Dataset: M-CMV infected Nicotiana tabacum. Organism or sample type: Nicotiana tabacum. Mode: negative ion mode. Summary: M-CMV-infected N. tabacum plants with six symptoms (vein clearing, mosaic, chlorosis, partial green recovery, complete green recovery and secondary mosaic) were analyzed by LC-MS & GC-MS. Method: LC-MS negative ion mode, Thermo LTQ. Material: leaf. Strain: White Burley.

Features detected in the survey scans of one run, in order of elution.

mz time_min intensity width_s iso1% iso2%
375.2 4.28 7.0e2 6 - -
619.5 4.28 6.8e2 2 - -
258.4 4.28 5.8e2 8 - -
486.4 4.28 5.1e2 7 - -
441.2 4.28 5.0e2 5 - -
399.3 4.29 2.6e3 2 34 -
178.3 4.29 1.3e3 6 - -
409.1 4.29 6.7e2 10 - -
344.4 4.29 6.5e2 8 - -
481.1 4.29 6.2e2 4 - -
770.7 4.29 5.5e2 3 - -
432.4 4.29 5.3e2 2 - -
484.3 4.29 5.3e2 3 - -
749.3 4.29 5.1e2 7 - -
451.3 4.30 2.7e3 3 40 -
228.3 4.30 1.1e3 17 - -
541.3 4.30 8.0e2 3 - -
523.3 4.30 5.6e2 17 - -
203.1 4.31 1.3e3 2 - -
356.4 4.31 9.5e2 5 - -
551.2 4.31 8.1e2 2 - -
106.1 4.31 7.2e2 4 - -
386.7 4.31 7.1e2 5 - -
522.7 4.31 6.1e2 8 - -
418.6 4.31 6.0e2 5 - -
564.6 4.31 5.2e2 4 - -
192.1 4.31 5.1e2 6 - -
559.4 4.31 1.3e3 2 48 -
467.3 4.31 6.1e2 3 - -
314.2 4.31 5.9e2 13 - -
440.7 4.31 5.8e2 6 - -
324.3 4.32 1.0e3 3 - -
485.1 4.32 6.2e2 15 - -
603.3 4.32 5.8e2 16 - -
629.6 4.32 5.7e2 5 - -
513.3 4.33 1.1e3 2 47 -
313.1 4.33 1.1e3 3 - -
280.5 4.33 9.0e2 7 - -
338.3 4.33 6.6e2 7 - -
319.6 4.33 5.8e2 14 - -
